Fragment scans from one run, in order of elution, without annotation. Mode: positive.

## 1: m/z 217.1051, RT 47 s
HIGH: 85.0398 120.0814 132.0981 170.0948 201.1194 214.0963 217.1041
MID: 139.0136 157.0392 172.9507 173.1210 182.0801 187.0445 192.9821

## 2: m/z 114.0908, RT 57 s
HIGH: 114.0924
MID: 85.0710

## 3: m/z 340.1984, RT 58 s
HIGH: 102.0529 107.0826 110.0540 195.0658 223.1381 272.0566 272.1733 340.1985
MID: 157.0364 178.9760 197.1147 255.1485 322.2097 338.2146

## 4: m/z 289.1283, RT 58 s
HIGH: 132.1066 191.1079 227.0941 230.0789 244.1270 249.0366 275.9166 289.1304
MID: 156.0796 156.9915 167.0487 183.1185 230.0447 273.0100

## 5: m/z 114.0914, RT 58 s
HIGH: 85.0654 114.0925

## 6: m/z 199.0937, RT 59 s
HIGH: 199.0961
MID: 81.0330 95.0495 99.0436 103.0572 105.0745 109.0658 110.0748 134.9461 165.1288 181.0814 181.1323 182.0904 183.1076

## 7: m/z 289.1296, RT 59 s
HIGH: 213.0816 221.1907 230.0802 231.0802 263.0434 289.1318
MID: 101.0614 113.0596 157.0850 186.0594 208.0490 212.0710 266.9205 271.2194

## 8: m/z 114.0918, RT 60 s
HIGH: 114.0926
MID: 114.1314

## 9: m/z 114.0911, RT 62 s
HIGH: 114.0926
MID: 97.0638

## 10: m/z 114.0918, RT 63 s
HIGH: 114.0914
MID: 86.0768

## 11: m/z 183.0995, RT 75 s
HIGH: 183.0990
MID: 93.0698 96.9049 123.0365 123.0784 123.1226 125.0608 131.9738 139.0330 141.0919 152.0480 153.0589 166.9868 167.0743

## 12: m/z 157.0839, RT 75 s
HIGH: 99.0813 133.9809 139.1095 140.9879 157.0846
MID: 97.0657 120.9819

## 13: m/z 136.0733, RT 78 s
HIGH: 107.0455 136.0725

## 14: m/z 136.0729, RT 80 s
HIGH: 136.0587 136.0743
MID: 136.2659

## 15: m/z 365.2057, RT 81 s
HIGH: 146.0609 188.0716 189.0732 205.0959 206.1017
MID: 116.0716 144.0837 160.0985 180.0915 183.0810 183.0987 205.0716 229.0974 251.1056

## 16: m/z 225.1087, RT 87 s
HIGH: 114.0921 225.1091
MID: 97.0676 99.0297 99.0455 105.0683 119.0837 131.0807 165.0929 178.0737 208.1408 209.0843 209.1188 209.1468

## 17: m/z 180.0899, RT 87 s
HIGH: 85.0635 98.9742 135.0433 135.0595 135.0780 162.0088 171.0905 180.0871

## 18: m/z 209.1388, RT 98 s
HIGH: 87.0988 99.0495 102.0629 129.0988 149.0547 151.0771 153.1106 157.0538 158.1151 175.1438 185.1252 193.1200 198.1168 209.1391

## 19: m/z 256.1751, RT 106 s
HIGH: 89.0546 126.0993 131.9715 134.0869 177.1103 185.1723 203.1235 211.2034 212.0232 237.1760 237.2189 239.1524 240.1603
MID: 137.0969

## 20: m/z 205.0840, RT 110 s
HIGH: 129.1046 147.0410 153.0884 169.0855 170.0892 179.0477 189.1033 205.0868
MID: 187.0958

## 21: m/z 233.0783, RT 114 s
HIGH: 109.0680 206.0662 217.1108 221.0754 222.1130 233.0769
MID: 155.0712 163.0779 183.0997 189.0707 214.0698 215.1258

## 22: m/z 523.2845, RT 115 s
HIGH: 226.1517 227.1614 265.1176 523.2906
MID: 129.1062 170.0921 227.0969 311.0690 323.1257 366.1989 394.0805 474.2295 484.7256 487.6853

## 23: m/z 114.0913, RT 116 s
HIGH: 114.0912
MID: 96.0826

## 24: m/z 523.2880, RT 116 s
HIGH: 129.1013 209.0896 226.1560 283.1318 283.1553 485.3538 523.2878
MID: 171.0675 222.0716 325.0761 325.1203 390.2253 427.2594 521.6364

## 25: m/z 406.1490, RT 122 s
HIGH: 303.0851 304.0898
MID: 104.0705 106.0649 123.0321 148.0426 151.0387 163.0422 183.0969 191.1023 207.0984 223.0957 353.1987 400.2315

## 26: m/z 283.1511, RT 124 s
HIGH: 283.1503
MID: 84.0472 143.0335 160.0805 190.0822 201.1267 208.0690 234.0457 245.0704 254.0996 264.0779 265.1585 267.0310 275.0866

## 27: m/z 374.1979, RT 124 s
HIGH: 86.0963 87.0996 138.0849 159.1169 181.0384 201.1245 204.1350 213.1090 221.0692 229.1155 246.1253 303.1999 358.1859 374.2025

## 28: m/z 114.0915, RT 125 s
HIGH: 114.0916
MID: 113.0236 114.1208

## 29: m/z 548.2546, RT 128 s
HIGH: 177.0867 187.1069 201.1224 215.0790 215.1021 287.1467 316.1491 328.1905 334.1607 413.2401 443.2143 526.9755 530.2560 548.2603

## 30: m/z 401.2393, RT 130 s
HIGH: 97.0697 137.0644 181.0521 202.1085 213.1238 225.0969 241.1244 252.0913 279.1681 322.1097 382.2294 383.1354 399.1630 399.1951

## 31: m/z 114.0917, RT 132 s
HIGH: 114.0915
MID: 97.0638

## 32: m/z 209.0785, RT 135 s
HIGH: 209.0780
MID: 118.0624 131.0854 133.0995 139.0720 149.0668 152.0406 162.0368 163.0778 167.0692 169.1322 190.1208 191.1794 192.0753

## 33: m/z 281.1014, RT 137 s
HIGH: 98.9744 153.0566 169.0651 171.0049 181.0950 191.0750 223.1382 253.1042 259.0621 259.1565 268.0250 268.0709 277.0659 279.0417

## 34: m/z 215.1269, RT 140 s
HIGH: 215.1250
MID: 98.9683 107.0866 125.0949 137.0968 150.0434 153.0712 158.0912 178.0923 185.0773 197.1005 199.1102 199.1524 207.0161

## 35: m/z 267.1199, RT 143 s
HIGH: 267.1213
MID: 83.0842 97.0677 99.0456 113.0617 120.0811 163.1057 201.0852 204.0669 248.1416 249.1145 249.1451 251.1003 262.9982

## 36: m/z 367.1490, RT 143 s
HIGH: 139.0506 367.1518
MID: 91.0521 97.0794 105.0704 106.0567 140.0507 143.0717 190.0576 210.1656 237.1637 349.2090 350.1251 350.1996

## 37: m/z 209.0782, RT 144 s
HIGH: 209.0791
MID: 81.0725 96.0891 125.1149 140.0506 152.1511 157.0438 160.0629 161.0596 167.1129 175.1519 191.1469 193.0397 197.0771

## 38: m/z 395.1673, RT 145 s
HIGH: 167.0730 209.0785
MID: 124.0391 129.0978 148.1710 156.0894 215.1264 261.1595 265.1210 283.1414 340.2191 375.1547 393.1620 393.2219

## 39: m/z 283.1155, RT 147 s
HIGH: 209.1196 265.1425 283.1176
MID: 92.8742 123.0831 137.0645 167.1107 168.0775 169.0834 211.0939 247.1268 249.1574 281.1064 281.1417

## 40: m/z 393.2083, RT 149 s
HIGH: 393.2103
MID: 86.0997 120.0748 128.1089 129.0981 161.1333 167.1004 169.1222 184.0740 193.0899 219.1404 278.1579 298.1506 355.2195

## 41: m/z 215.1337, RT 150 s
HIGH: 87.0570 104.1397 109.1034 115.0760 127.0089 133.0996 143.0718 155.1058 169.1194 171.1403 179.1012 181.0907 198.1366 199.0627

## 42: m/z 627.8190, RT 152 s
HIGH: 627.8214
MID: 221.0735 229.1259 237.1369 247.1325 253.0947 308.1667 333.6802 352.1612 503.7966 563.7815 577.2655 579.2812 596.3177

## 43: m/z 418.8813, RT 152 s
HIGH: 106.0502 110.0701 217.1265 221.0747 268.0794 412.8706 417.2329
MID: 216.1260 222.0834 254.1033 265.1466 336.1926 413.2324 416.2331

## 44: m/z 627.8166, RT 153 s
HIGH: 104.0706 130.0818 184.0711 253.0903 263.1461 325.1616 352.1657 399.1288 447.2631 472.4700 503.6949 623.1987 625.2784 627.8242

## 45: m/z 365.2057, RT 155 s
HIGH: 123.1183 149.0985 172.1317 173.1312 188.1571 199.0880 200.1036 207.0650 234.1303 269.1638 289.0904 363.1524 363.1998 365.2073

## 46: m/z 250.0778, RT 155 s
HIGH: 97.0697 107.0505 110.9751 117.0024 123.0476 130.9988 154.0486 176.9802 187.0769 191.1032 193.0692 204.1211 217.1019 250.0749

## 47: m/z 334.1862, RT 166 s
HIGH: 113.0596 334.1880
MID: 98.0669 125.0971 139.1146 140.0694 149.0549 149.1081 156.1142 199.1552 247.0853 256.0906 263.1537 278.1104

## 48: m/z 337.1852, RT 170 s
HIGH: 178.0657 337.1814
MID: 97.0657 101.0614 136.0658 139.1117 165.0955 189.0868 199.1459 219.0308 246.1128 247.1292 278.1471 280.1434

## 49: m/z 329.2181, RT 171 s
HIGH: 97.0642 137.0608 151.0742 155.1051 175.1184 189.0903 221.0983 237.0880 238.0943 253.1272 287.1232 311.1287 313.1411 329.2137

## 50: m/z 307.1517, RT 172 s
HIGH: 139.0343 140.0435 181.0491 190.9975 215.0466 243.1133 262.1719 299.0721 307.1499
MID: 95.0592 115.1121 154.0261 227.0848 247.0040

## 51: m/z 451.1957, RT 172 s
HIGH: 86.0988 149.0619 151.0410 152.0454 157.0661 170.1047 188.0722 197.1200 221.1343 225.1043 347.1427 354.1122 433.2670 449.2237

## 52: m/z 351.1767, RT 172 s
HIGH: 98.9762 113.0574 117.0561 120.0811 131.1058 160.1208 173.1493 181.0544 183.1048 197.1144 221.1047 253.0974 304.1893 314.1880

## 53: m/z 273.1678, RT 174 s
HIGH: 273.1664
MID: 85.0388 104.0707 108.0907 109.0618 141.0897 152.0383 169.0884 177.0894 219.0253 219.1344 230.1354 237.1517 271.1509

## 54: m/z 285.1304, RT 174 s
HIGH: 285.1329
MID: 95.0826 119.0904 135.0782 153.0837 182.0288 225.2224 226.1559 227.1243 233.1147 246.1008 251.1206 265.1311 275.1499

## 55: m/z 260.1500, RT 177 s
HIGH: 82.0689 95.0592 99.0456 114.0889 125.0972 149.0158 162.1027 165.1289 169.1231 207.1308 225.1146 227.1660 228.1065 260.1538

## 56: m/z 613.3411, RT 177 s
HIGH: 267.1550 613.3415
MID: 167.0332 209.1017 283.1147 297.1502 324.1965 325.2049 367.1729 367.2061 369.2215 441.7103 533.0640 605.8411

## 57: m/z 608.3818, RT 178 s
HIGH: 186.1257 205.1388 248.0883 267.1561 305.1262 324.1284 365.1452 367.1706 367.2133 549.5629 591.3493 606.3265 606.6747 608.3849

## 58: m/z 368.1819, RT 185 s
HIGH: 99.0496 133.1037 165.1213 181.0842 184.1197 191.1427 213.1267 227.1091 236.1378 251.1183 257.0831 331.1917 366.1963 368.1872

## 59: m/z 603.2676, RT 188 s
HIGH: 119.0904 164.1529 167.0671 205.0862 263.0786 265.1136 307.1533 323.1489 333.1941 361.1251 395.1986 415.1606 441.1438 481.5082

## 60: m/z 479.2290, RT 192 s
HIGH: 129.1054 143.1156 169.0910 175.0796 188.1135 215.1015 253.1346 279.1348 295.0909 369.8779 440.2741 461.2735 471.9423 477.2696

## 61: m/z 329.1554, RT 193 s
HIGH: 329.1553
MID: 151.0184 151.0699 167.0738 191.1052 209.1166 212.0784 253.1231 266.0690 292.1969 293.1795 295.1467 310.2053 312.1832

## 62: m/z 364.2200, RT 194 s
HIGH: 93.0699 165.0931 171.0803 186.1655 199.1470 214.0814 245.1081 248.1418 249.0838 249.1450 264.0652 265.1427 347.2619 353.7118

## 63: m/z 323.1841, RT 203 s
HIGH: 111.0820 115.1122 131.0739 143.0716 165.0878 169.1192 202.1312 225.1413 237.1513 302.0897 305.0877 306.1705 321.1270 323.1820

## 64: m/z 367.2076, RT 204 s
HIGH: 251.1246 365.1948 367.2083
MID: 85.0617 127.0784 169.1244 210.0847 215.1489 233.1124 234.1493 275.0900 349.1931 350.2067 365.2242

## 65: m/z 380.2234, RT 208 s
HIGH: 95.0865 123.0410 149.1302 185.1073 192.0506 203.0924 212.0871 319.1854 329.2181 330.1437 340.6949 343.2130 357.1396 372.1217

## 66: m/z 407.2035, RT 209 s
HIGH: 349.2016 382.1845 405.1906 405.2671 407.2051
MID: 133.0650 152.0725 164.0736 252.1385 257.0446 295.0972 327.2010 347.1764 379.1151

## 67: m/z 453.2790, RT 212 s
HIGH: 223.1315 451.1915 451.2309 451.2661 451.3156 453.2801
MID: 156.0721 184.2008 237.1081 241.1057 275.1960 435.2759 436.2092 437.2197

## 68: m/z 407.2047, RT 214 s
HIGH: 105.0726 117.0950 149.0597 157.0988 176.0705 197.1147 217.1078 236.1070 237.1547 335.1671 343.2028 389.1990 405.1893 407.2036

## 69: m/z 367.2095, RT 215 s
HIGH: 99.0437 114.1018 160.0908 164.0712 205.1296 206.0805 247.1640 253.1041 268.1749 273.1812 307.1536 307.1834 365.1940 367.2115

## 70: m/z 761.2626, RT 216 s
HIGH: 181.0496 217.0892 249.1097 315.0916 330.1117 343.1024 401.1574
MID: 119.0513 167.0699 182.0537 205.0890 331.1114 419.1559 725.9724

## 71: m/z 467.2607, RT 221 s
HIGH: 95.0512 227.1311 249.1049 251.1165 274.1126 278.1499 283.1073 307.1324 388.2694 429.2607 449.2506 465.2077 465.2484 467.2570

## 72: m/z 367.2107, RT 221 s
HIGH: 99.0434 117.0931 123.0790 160.1181 169.0879 183.0985 225.1097 267.1610 307.2094 320.1496 333.1204 365.1311 365.1967 367.2063

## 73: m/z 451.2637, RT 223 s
HIGH: 173.1178 217.1063 391.1989 449.2122 449.2519 451.2640
MID: 102.0669 111.0715 169.0854 205.1150 230.1380 335.1483 373.1976 449.7043

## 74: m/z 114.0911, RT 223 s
HIGH: 114.0908
MID: 94.8767

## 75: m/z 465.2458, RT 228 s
HIGH: 109.9996 164.0686 182.0878 183.0889 218.0625 227.1691 233.1268 245.1333 265.1050 390.2036 448.2913 463.1840 463.2588 463.2915

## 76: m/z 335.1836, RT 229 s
HIGH: 163.1111 176.0627 202.1061 335.1855
MID: 137.0808 167.0797 175.1019 179.1440 210.0447 230.0600 231.0911 279.1482 318.1689 319.1714

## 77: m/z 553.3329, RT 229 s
HIGH: 207.1799 265.1377 321.1348 456.1389 551.2728 551.3215 553.3297
MID: 167.0488 176.1156 242.1243 280.1073 303.1158 381.1307 534.3252

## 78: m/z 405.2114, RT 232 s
HIGH: 111.0802 175.0790 213.1113 217.1444 227.1295 228.1337 241.1084 245.1391 247.1448 312.1475 324.1962 387.2004 388.2032 403.2224

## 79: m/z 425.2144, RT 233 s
HIGH: 217.1400 225.1121 423.1980 423.2719 425.2174
MID: 136.1193 151.0795 155.1007 177.0972 207.1365 339.6809 357.1769 384.1140 407.2414

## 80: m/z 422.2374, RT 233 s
HIGH: 163.0040 203.0752 221.0544 247.1494 249.1150 286.1182 305.1469 305.1852 326.0816 363.1880 369.1998 386.2128 387.1986 403.2825

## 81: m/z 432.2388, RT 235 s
HIGH: 95.0554 95.0865 163.0398 173.1234 192.9791 201.1729 225.1537 227.1434 235.1197 243.1097 379.2742 397.3327 417.2526 432.2432

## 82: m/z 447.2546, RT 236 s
HIGH: 99.0438 149.0112 149.0963 151.0749 153.0542 275.1962 276.1485 314.1958 319.1430 323.1508 383.1747 393.2982 395.2081 429.2094

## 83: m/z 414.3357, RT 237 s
HIGH: 414.3361
LOW: 151.1212 157.0863 174.1310 211.1301 215.1111 244.1021 245.1362 367.1519 378.2356 396.1227 410.9156 412.1923 412.2879

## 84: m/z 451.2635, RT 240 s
HIGH: 449.2574 451.2655
MID: 83.0498 95.0866 109.0972 121.0610 167.0720 249.0916 251.1280 259.1630 335.1798 347.1732 370.1539 449.2150

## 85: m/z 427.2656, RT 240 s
HIGH: 94.0717 145.0990 156.0996 163.0017 175.0732 183.0675 183.1268 207.1369 237.0966 271.1707 330.1368 391.2472 425.2488 427.2704

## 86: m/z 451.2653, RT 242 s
HIGH: 245.1401 335.1805 435.2600 449.2520 451.2654
MID: 97.0815 205.0839 227.1256 265.1148 345.2350 357.1359 371.1850 433.2653 434.2576

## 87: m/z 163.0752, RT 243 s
HIGH: 105.0335 163.0733
MID: 133.1201 161.0142

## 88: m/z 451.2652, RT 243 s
HIGH: 209.0767 335.1815 377.1940 451.2641
MID: 125.0941 155.0710 162.0823 217.1076 245.1391 393.2236 433.2075 433.2657 449.2522 449.2967

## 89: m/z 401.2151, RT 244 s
HIGH: 213.1119 362.1205 401.2112
MID: 107.0866 163.1108 175.0965 177.0627 181.1162 199.0934 293.2086 363.1672 367.2279 382.1844 385.2623

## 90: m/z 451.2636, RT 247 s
HIGH: 435.2036 449.2218 449.2566 451.2664
MID: 155.0741 165.0933 191.1439 217.1138 219.0608 277.2185 309.1655 393.2248 417.2482 433.2064

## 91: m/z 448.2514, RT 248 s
HIGH: 97.1051 167.1097 184.0658 190.0991 219.1462 227.1293 235.0954 239.1279 245.1364 261.1137 293.1318 307.1077 309.1659 413.2135

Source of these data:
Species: Homo sapiens
Acquired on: maXis
Clinical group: healthy
Time: Week 9
Material: skin swab, upper back
Method: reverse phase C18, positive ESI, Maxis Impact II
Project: Lululemon clothes study
Tags: clothes, beauty
